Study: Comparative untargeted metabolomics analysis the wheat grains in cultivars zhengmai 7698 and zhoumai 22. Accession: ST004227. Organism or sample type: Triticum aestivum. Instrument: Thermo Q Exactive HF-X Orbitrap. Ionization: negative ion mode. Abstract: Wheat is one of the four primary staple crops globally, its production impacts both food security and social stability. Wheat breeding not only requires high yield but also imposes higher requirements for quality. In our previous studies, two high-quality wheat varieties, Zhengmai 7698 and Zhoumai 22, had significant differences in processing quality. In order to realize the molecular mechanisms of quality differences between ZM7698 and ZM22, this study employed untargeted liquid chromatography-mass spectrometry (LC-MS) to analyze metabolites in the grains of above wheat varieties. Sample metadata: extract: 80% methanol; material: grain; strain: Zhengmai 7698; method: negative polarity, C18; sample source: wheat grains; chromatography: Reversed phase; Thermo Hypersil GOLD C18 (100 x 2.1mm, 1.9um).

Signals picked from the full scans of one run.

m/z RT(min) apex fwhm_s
725.877 10.28 1.5e6 15
826.855 10.28 1.1e6 14
830.592 10.29 4.8e6 22
758.867 10.29 1.4e6 14
522.915 10.29 1.4e6 17
494.911 10.29 1.4e6 17
551.336 10.29 1.2e6 5
423.252 10.30 2.2e6 7
567.352 10.31 3.7e6 5
635.339 10.31 1.2e6 5
927.523 10.31 1.1e6 20
712.493 10.32 7.7e6 28
367.247 10.32 2.4e6 6
443.317 10.32 2.3e6 6
343.285 10.32 1.9e6 6
867.120 10.33 2.5e6 11
355.322 10.33 2.1e6 5
601.313 10.33 1.1e6 5
657.141 10.33 1.1e6 9
112.982 10.34 1.8e6 4
711.506 10.34 1.8e6 6
663.157 10.35 7.7e6 9
579.330 10.35 4.3e6 6
941.380 10.35 2.7e6 8
717.528 10.35 2.2e6 16
683.474 10.35 1.7e6 7
589.153 10.35 1.5e6 9
765.516 10.35 1.1e6 9
1077.355 10.35 1.1e6 8
805.405 10.36 5.9e6 6
457.333 10.36 4.7e6 5
873.393 10.36 4.0e6 7
1015.640 10.36 3.1e6 5
1083.627 10.36 2.7e6 5
668.620 10.36 2.6e6 7
1151.615 10.36 1.7e6 6
730.548 10.36 1.7e6 5
415.358 10.36 1.5e6 7
791.762 10.36 1.2e6 5
788.510 10.36 1.1e6 10
385.191 10.37 5.9e6 8
661.469 10.37 5.4e6 5
301.238 10.37 4.5e6 5
947.653 10.37 4.1e6 5
879.665 10.37 3.8e6 4
811.678 10.37 2.4e6 4
453.179 10.37 2.0e6 8
313.192 10.37 2.0e6 6
595.426 10.37 1.8e6 5
1157.887 10.37 1.4e6 3
1225.873 10.37 1.3e6 4
413.343 10.37 1.3e6 5
637.506 10.37 1.2e6 6
517.154 10.37 1.1e6 8
681.459 10.37 1.0e6 8
680.620 10.38 7.3e6 24
355.158 10.38 2.6e6 6
687.630 10.38 2.1e6 5
756.600 10.38 1.7e6 12
381.337 10.38 1.3e6 12
477.395 10.39 7.1e6 11
1084.630 10.39 1.4e6 5
1293.862 10.39 1.1e6 5
624.558 10.39 1.1e6 8
299.026 10.40 1.2e6 7
369.213 10.40 1.2e6 8
373.045 10.40 1.1e6 6
225.007 10.40 1.1e6 7
1009.367 10.41 2.0e6 8
521.166 10.41 1.6e6 8
942.384 10.41 1.2e6 7
757.415 10.41 1.1e6 7
459.213 10.42 6.6e6 7
731.145 10.43 6.0e6 9
527.200 10.43 1.2e6 5
799.133 10.44 5.2e6 10
902.510 10.44 4.7e6 16
341.306 10.44 2.2e6 6
353.306 10.44 1.7e6 5
935.108 10.44 1.5e6 6
479.374 10.44 1.1e6 11
321.211 10.45 4.3e6 7
423.291 10.45 1.5e6 7
423.310 10.47 3.0e6 5
780.482 10.47 1.5e6 11
1173.456 10.47 1.1e6 8
742.537 10.48 4.1e6 25
969.494 10.48 3.4e6 15
1037.482 10.48 2.6e6 9
389.306 10.49 5.3e6 4
1105.469 10.49 1.7e6 9
690.880 10.49 1.4e6 7
653.501 10.49 1.3e6 13
944.486 10.49 1.2e6 9
698.873 10.49 1.2e6 7
808.512 10.50 4.0e6 12
876.498 10.50 1.4e6 12
793.864 10.50 1.2e6 8
403.307 10.51 7.3e6 4
121.028 10.51 6.0e6 35
